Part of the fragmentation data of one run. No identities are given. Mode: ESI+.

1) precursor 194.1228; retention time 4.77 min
m/z 82.932/8%; 84.959/9%; 102.948/8%; 104.011/14%; 104.054/10%; 105.068/8%; 105.999/11%; 107.049/74%; 108.051/18%; 119.084/15%; 129.923/6%; 134.975/5%; 134.996/9%; 135.045/100%; 136.002/8%; 136.046/10%; 137.008/6%; 144.946/7%; 150.987/12%; 168.941/6%; 170.983/8%; 186.937/6%.

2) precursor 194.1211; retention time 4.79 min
m/z 83.931/13%; 90.900/6%; 95.048/7%; 97.059/7%; 97.973/6%; 98.062/6%; 98.977/4%; 102.944/4%; 105.071/13%; 107.049/48%; 117.031/8%; 118.924/5%; 131.001/6%; 133.924/6%; 134.054/4%; 134.957/8%; 135.004/5%; 135.044/100%; 136.052/21%; 139.003/5%; 140.955/4%; 147.046/7%; 154.940/6%; 164.055/5%; 167.042/5%; 188.921/6%; 194.122/8%.

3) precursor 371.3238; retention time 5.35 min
m/z 86.103/15%; 101.062/13%; 129.065/13%; 130.935/11%; 136.011/11%; 145.015/9%; 156.934/16%; 160.913/14%; 188.915/11%; 191.921/13%; 206.929/12%; 241.039/10%; 247.933/11%; 265.947/10%; 267.182/10%; 268.264/100%; 269.266/18%; 271.934/16%; 288.939/8%; 289.176/10%; 295.192/9%; 320.205/8%; 325.872/11%; 326.782/8%; 333.937/9%; 344.998/13%; 355.954/11%; 359.245/9%.

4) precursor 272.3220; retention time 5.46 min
m/z 102.127/5%; 184.208/6%; 186.221/29%; 270.316/100%.

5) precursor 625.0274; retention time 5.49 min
m/z 477.990/4%; 540.005/13%; 622.029/100%; 623.031/19%.

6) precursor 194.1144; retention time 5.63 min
m/z 77.037/9%; 84.962/22%; 92.903/10%; 95.046/7%; 97.991/10%; 98.991/11%; 107.049/84%; 108.052/9%; 109.957/11%; 118.034/14%; 118.916/13%; 131.927/6%; 135.044/100%; 136.048/19%; 145.011/7%; 162.901/9%; 169.077/12%; 171.963/15%; 194.115/14%.

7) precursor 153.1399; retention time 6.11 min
m/z 83.060/6%; 88.938/10%; 97.066/11%; 125.109/7%; 127.969/6%; 136.931/9%; 153.139/100%.

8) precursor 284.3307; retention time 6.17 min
m/z 85.064/13%; 95.085/9%; 125.909/7%; 139.886/8%; 152.951/7%; 155.981/11%; 176.899/9%; 177.088/8%; 177.162/12%; 183.780/6%; 184.096/7%; 184.868/7%; 186.217/7%; 187.060/7%; 194.991/7%; 197.010/8%; 202.896/8%; 204.000/10%; 205.195/7%; 222.891/6%; 226.892/6%; 227.956/8%; 248.946/6%; 263.046/9%; 284.329/100%.

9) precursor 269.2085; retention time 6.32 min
m/z 80.977/87%; 83.083/82%; 93.067/69%; 123.078/66%; 123.115/70%; 133.101/57%; 136.959/52%; 164.986/63%; 168.151/61%; 174.900/49%; 181.104/63%; 194.154/60%; 197.014/61%; 204.129/61%; 222.139/48%; 224.048/64%; 229.077/60%; 230.929/46%; 231.068/60%; 243.121/46%; 246.086/100%; 249.085/36%; 253.177/57%.

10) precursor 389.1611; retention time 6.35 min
m/z 90.978/9%; 91.052/21%; 92.057/9%; 137.067/7%; 167.088/6%; 193.924/6%; 209.959/8%; 211.024/46%; 212.025/8%; 213.021/20%; 229.035/55%; 230.036/16%; 242.994/7%; 247.045/100%; 248.041/9%; 269.048/10%; 270.067/7%; 270.930/7%; 287.057/31%; 289.054/7%; 291.199/6%; 298.273/6%; 305.069/25%; 306.068/9%; 308.050/6%; 321.242/7%; 323.076/41%; 325.058/16%.

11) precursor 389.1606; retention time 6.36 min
m/z 91.055/64%; 149.023/7%; 153.007/10%; 164.924/8%; 207.070/7%; 211.025/77%; 211.056/7%; 212.027/10%; 229.033/72%; 230.040/17%; 231.038/10%; 247.046/100%; 248.047/20%; 249.045/14%; 250.053/8%; 255.307/7%; 269.059/13%; 270.053/8%; 278.902/7%; 286.220/7%; 287.056/60%; 288.053/34%; 305.068/53%; 306.062/13%; 307.009/8%; 308.064/10%; 323.076/76%; 387.288/7%.

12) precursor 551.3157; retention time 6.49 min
m/z 119.956/7%; 152.997/7%; 198.959/6%; 215.083/9%; 217.197/8%; 225.040/7%; 244.064/7%; 279.100/7%; 287.145/8%; 315.094/7%; 325.132/6%; 327.117/6%; 328.026/9%; 350.119/7%; 367.264/9%; 375.072/8%; 383.024/10%; 389.100/8%; 392.283/11%; 403.248/6%; 407.207/6%; 429.313/6%; 447.258/10%; 466.246/5%; 483.106/6%; 530.761/16%; 549.223/6%; 551.323/100%.

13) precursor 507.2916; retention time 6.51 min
m/z 81.066/10%; 107.961/6%; 153.076/7%; 164.986/7%; 181.082/7%; 184.071/8%; 216.915/11%; 267.261/8%; 268.257/9%; 271.966/7%; 282.955/9%; 293.001/8%; 293.205/6%; 313.792/11%; 331.092/8%; 335.185/10%; 359.211/9%; 365.237/9%; 367.157/8%; 388.736/8%; 394.162/7%; 396.187/6%; 400.816/7%; 403.260/12%; 443.246/6%; 461.921/8%; 505.310/11%; 507.292/100%.

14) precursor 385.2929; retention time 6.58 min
m/z 107.084/3%; 109.098/3%; 114.956/2%; 149.045/2%; 167.053/2%; 177.136/3%; 183.101/3%; 184.889/2%; 207.033/10%; 223.062/8%; 225.044/12%; 227.026/3%; 233.188/2%; 247.041/2%; 251.119/4%; 265.020/3%; 281.050/7%; 283.029/4%; 298.164/2%; 299.060/4%; 301.138/3%; 317.075/2%; 320.805/2%; 343.954/3%; 353.763/4%; 365.048/3%; 383.278/5%; 385.294/100%.

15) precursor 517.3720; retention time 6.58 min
m/z 80.947/5%; 90.977/7%; 107.966/6%; 135.007/5%; 164.938/9%; 197.922/7%; 204.941/6%; 204.989/8%; 214.932/5%; 219.052/6%; 222.107/9%; 235.129/4%; 237.076/4%; 247.170/6%; 264.927/12%; 319.233/8%; 331.179/6%; 343.132/4%; 343.853/7%; 349.187/8%; 357.172/6%; 363.198/4%; 375.200/7%; 378.262/6%; 404.165/10%; 493.858/7%; 514.412/4%; 517.374/100%.

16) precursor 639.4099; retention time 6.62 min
m/z 128.955/8%; 158.967/7%; 184.072/11%; 184.895/7%; 209.150/11%; 213.110/9%; 229.848/9%; 272.864/7%; 276.900/7%; 277.220/9%; 282.275/7%; 300.891/7%; 302.909/9%; 324.254/11%; 341.272/8%; 369.029/8%; 397.812/7%; 455.674/8%; 499.338/10%; 504.948/8%; 538.154/13%; 561.143/11%; 598.809/7%; 607.371/10%; 621.328/8%; 636.124/9%; 637.125/21%; 639.413/100%.

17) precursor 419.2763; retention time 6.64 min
m/z 95.010/8%; 127.035/15%; 130.942/14%; 142.055/6%; 143.001/9%; 149.089/7%; 149.130/9%; 183.911/8%; 184.071/5%; 184.881/8%; 244.963/10%; 247.064/12%; 261.893/7%; 286.773/7%; 289.160/7%; 299.056/6%; 307.128/9%; 311.107/9%; 321.236/10%; 326.039/8%; 333.804/9%; 343.003/7%; 358.139/6%; 375.120/7%; 376.323/8%; 400.251/8%; 417.269/17%; 419.277/100%.

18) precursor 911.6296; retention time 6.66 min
m/z 119.952/7%; 160.910/8%; 190.050/8%; 264.271/10%; 321.237/11%; 329.817/8%; 343.229/13%; 382.254/8%; 444.919/11%; 475.211/9%; 475.716/7%; 480.238/10%; 486.191/9%; 490.934/12%; 505.133/9%; 513.858/7%; 574.981/10%; 633.351/8%; 705.073/7%; 790.922/7%; 792.238/9%; 794.592/8%; 809.977/8%; 812.186/9%; 828.841/7%; 829.385/8%; 869.016/10%; 911.629/100%.

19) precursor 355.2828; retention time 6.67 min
m/z 77.006/6%; 78.982/4%; 80.949/5%; 80.981/6%; 89.001/4%; 93.068/5%; 95.086/5%; 97.047/4%; 103.018/3%; 115.057/8%; 117.037/4%; 119.053/16%; 121.099/4%; 123.079/4%; 127.043/4%; 133.069/4%; 135.063/3%; 139.068/4%; 142.935/4%; 147.083/12%; 149.060/4%; 161.025/3%; 189.993/4%; 255.133/4%; 297.258/3%; 315.274/5%; 353.273/4%; 355.281/100%.

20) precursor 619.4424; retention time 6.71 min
m/z 105.984/4%; 269.935/5%; 289.948/8%; 290.927/7%; 290.948/6%; 331.951/10%; 336.964/4%; 349.966/6%; 351.958/11%; 353.954/5%; 373.967/6%; 393.972/28%; 395.968/6%; 413.975/17%; 415.971/20%; 416.965/8%; 455.985/12%; 457.987/7%; 475.994/39%; 477.002/8%; 477.991/66%; 478.984/4%; 520.010/5%; 540.005/100%; 541.008/15%; 558.013/29%; 602.024/4%; 619.434/58%.

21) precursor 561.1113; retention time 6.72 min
m/z 80.946/5%; 125.131/8%; 182.895/6%; 184.888/6%; 209.013/7%; 261.895/7%; 263.139/6%; 265.945/10%; 285.973/6%; 318.726/5%; 319.207/5%; 352.082/5%; 358.270/8%; 359.001/8%; 388.156/8%; 422.087/5%; 425.926/6%; 429.241/5%; 439.121/8%; 509.327/7%; 516.867/6%; 521.299/6%; 544.121/5%; 558.279/6%; 559.388/16%; 559.517/7%; 559.573/8%; 561.112/100%.

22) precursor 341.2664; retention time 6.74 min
m/z 79.051/7%; 80.950/8%; 82.072/11%; 87.100/7%; 95.084/11%; 100.072/7%; 107.082/10%; 112.120/11%; 122.103/8%; 124.950/9%; 125.099/7%; 145.098/6%; 156.137/10%; 162.901/5%; 163.096/8%; 174.070/7%; 178.017/6%; 198.103/6%; 206.883/7%; 209.069/8%; 213.198/6%; 233.230/8%; 233.905/6%; 296.293/8%; 324.986/6%; 339.216/7%; 339.348/6%; 341.266/100%.

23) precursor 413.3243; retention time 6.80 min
m/z 80.946/4%; 119.018/5%; 140.071/5%; 158.962/6%; 170.998/5%; 202.218/4%; 211.130/5%; 267.110/4%; 312.297/5%; 315.224/5%; 337.155/4%; 343.221/8%; 399.030/6%; 411.269/7%; 411.399/7%; 413.323/100%.

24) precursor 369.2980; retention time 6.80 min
m/z 95.083/7%; 160.991/6%; 176.981/7%; 184.895/14%; 184.987/10%; 185.893/8%; 185.966/6%; 193.123/8%; 197.070/8%; 199.005/9%; 222.897/8%; 224.006/12%; 285.010/5%; 295.151/6%; 299.044/6%; 313.173/9%; 322.147/11%; 335.804/4%; 347.251/9%; 367.243/12%; 369.301/100%.

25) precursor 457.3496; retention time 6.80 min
m/z 117.071/9%; 142.963/5%; 171.028/6%; 183.911/5%; 186.040/5%; 187.086/7%; 192.136/7%; 211.113/5%; 212.206/11%; 213.031/6%; 218.859/6%; 226.183/5%; 240.231/6%; 253.879/6%; 317.169/6%; 328.148/6%; 341.165/11%; 363.160/6%; 367.203/6%; 399.308/5%; 406.241/5%; 410.458/5%; 411.331/6%; 431.245/5%; 436.425/5%; 437.325/6%; 455.323/19%; 457.350/100%.

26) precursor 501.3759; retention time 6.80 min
m/z 90.975/13%; 123.121/5%; 149.092/5%; 184.883/4%; 186.889/4%; 213.031/6%; 219.059/4%; 222.981/4%; 226.950/5%; 234.012/3%; 244.130/4%; 255.230/3%; 283.266/3%; 311.295/3%; 343.214/4%; 375.209/3%; 399.194/4%; 437.212/5%; 467.258/2%; 484.321/4%; 498.511/4%; 499.366/12%; 501.376/100%.

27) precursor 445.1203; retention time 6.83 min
m/z 138.907/4%; 140.072/4%; 147.063/6%; 148.064/7%; 149.046/15%; 167.056/8%; 184.078/6%; 184.887/13%; 223.061/7%; 225.043/4%; 267.156/5%; 275.162/4%; 287.088/5%; 309.062/4%; 309.266/4%; 324.983/6%; 341.016/10%; 359.037/7%; 361.028/5%; 388.962/6%; 443.335/100%.

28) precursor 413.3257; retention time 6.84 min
m/z 115.083/9%; 119.086/10%; 121.161/4%; 123.133/4%; 130.052/7%; 135.044/6%; 141.072/7%; 148.032/9%; 175.991/6%; 179.145/8%; 180.175/5%; 184.077/7%; 184.883/7%; 192.876/5%; 197.079/7%; 284.815/5%; 311.156/8%; 313.216/6%; 315.152/8%; 319.126/7%; 351.115/7%; 357.148/11%; 410.967/6%; 413.321/100%.

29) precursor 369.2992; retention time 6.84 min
m/z 96.088/8%; 115.962/7%; 124.024/9%; 181.089/6%; 184.895/11%; 185.141/10%; 197.054/9%; 211.050/9%; 225.039/4%; 230.056/11%; 234.164/4%; 265.026/9%; 266.984/7%; 276.104/8%; 280.156/6%; 285.007/6%; 287.016/8%; 299.068/17%; 301.964/9%; 367.071/10%; 369.296/100%.

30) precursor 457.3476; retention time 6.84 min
m/z 153.134/16%; 203.021/6%; 206.044/8%; 212.199/10%; 240.233/26%; 246.836/7%; 252.875/9%; 267.126/8%; 299.065/10%; 309.985/9%; 332.164/12%; 340.983/11%; 343.219/15%; 391.144/7%; 437.002/5%; 455.319/12%; 457.351/100%.

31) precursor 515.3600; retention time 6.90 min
m/z 80.946/15%; 88.074/9%; 128.954/8%; 140.958/9%; 140.983/9%; 155.068/12%; 158.965/8%; 172.915/10%; 175.149/8%; 175.920/9%; 184.890/10%; 184.980/11%; 199.932/8%; 221.074/8%; 256.264/19%; 257.148/8%; 257.267/8%; 262.951/10%; 265.050/8%; 266.969/8%; 283.264/8%; 301.202/8%; 308.909/10%; 309.122/8%; 398.348/11%; 512.393/8%; 512.518/20%; 515.354/100%.

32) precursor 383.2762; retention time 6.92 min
m/z 100.077/6%; 130.076/14%; 141.979/6%; 163.150/9%; 168.981/9%; 176.992/7%; 178.981/5%; 182.091/6%; 185.887/9%; 190.034/7%; 195.065/7%; 197.058/7%; 222.017/5%; 240.999/7%; 252.967/6%; 255.138/8%; 268.991/9%; 338.108/6%; 339.170/4%; 339.970/6%; 340.360/4%; 343.227/6%; 366.171/9%; 383.275/100%.

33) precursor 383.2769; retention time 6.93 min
m/z 90.976/5%; 109.065/5%; 110.935/3%; 145.033/6%; 161.056/6%; 195.104/5%; 195.173/5%; 216.927/6%; 227.212/5%; 233.031/5%; 234.973/4%; 247.937/4%; 254.106/5%; 265.141/3%; 268.305/4%; 323.151/4%; 337.168/4%; 341.192/5%; 342.262/5%; 383.276/100%.

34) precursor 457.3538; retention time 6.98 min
m/z 115.966/6%; 173.060/5%; 175.111/6%; 184.898/8%; 189.013/10%; 224.041/5%; 226.879/5%; 236.149/9%; 261.112/4%; 307.207/6%; 349.240/5%; 387.211/5%; 403.194/8%; 409.360/7%; 437.211/6%; 455.213/5%; 457.350/100%.

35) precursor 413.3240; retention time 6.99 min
m/z 80.947/14%; 90.974/10%; 119.083/11%; 130.049/6%; 149.136/4%; 173.012/5%; 180.922/6%; 184.888/14%; 219.004/5%; 233.109/5%; 235.129/7%; 238.066/4%; 270.136/4%; 288.155/4%; 299.121/5%; 309.044/7%; 336.114/4%; 368.291/4%; 381.090/3%; 390.203/4%; 413.324/100%.

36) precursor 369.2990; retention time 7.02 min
m/z 86.060/5%; 90.974/7%; 107.083/7%; 132.988/14%; 137.093/7%; 142.114/8%; 149.059/9%; 153.090/6%; 181.084/8%; 184.891/19%; 185.889/8%; 186.889/4%; 200.241/9%; 237.016/5%; 245.093/5%; 252.951/5%; 260.023/8%; 267.013/10%; 269.977/6%; 284.017/7%; 369.296/100%.

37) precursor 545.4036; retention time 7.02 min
m/z 86.095/5%; 90.975/3%; 157.097/4%; 163.072/4%; 184.887/4%; 205.195/4%; 224.884/4%; 226.878/3%; 232.994/3%; 241.900/3%; 264.273/3%; 265.049/4%; 268.159/4%; 277.211/3%; 295.910/4%; 318.991/3%; 344.241/5%; 362.850/3%; 363.121/5%; 377.188/3%; 395.193/3%; 436.988/3%; 446.444/3%; 473.203/3%; 479.031/3%; 494.006/4%; 542.431/4%; 545.404/100%.

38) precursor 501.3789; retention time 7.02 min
m/z 90.975/3%; 124.092/2%; 126.090/3%; 128.954/3%; 158.965/7%; 170.127/3%; 181.092/3%; 182.888/3%; 184.889/4%; 192.994/2%; 202.892/2%; 226.953/6%; 232.986/3%; 240.235/4%; 242.848/2%; 250.880/3%; 252.882/3%; 264.915/2%; 301.110/3%; 312.890/2%; 327.203/4%; 344.193/3%; 369.201/2%; 385.270/5%; 417.070/3%; 437.207/3%; 499.346/5%; 501.378/100%.

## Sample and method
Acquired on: maXis
Method: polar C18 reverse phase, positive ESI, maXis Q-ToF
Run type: blank
Project: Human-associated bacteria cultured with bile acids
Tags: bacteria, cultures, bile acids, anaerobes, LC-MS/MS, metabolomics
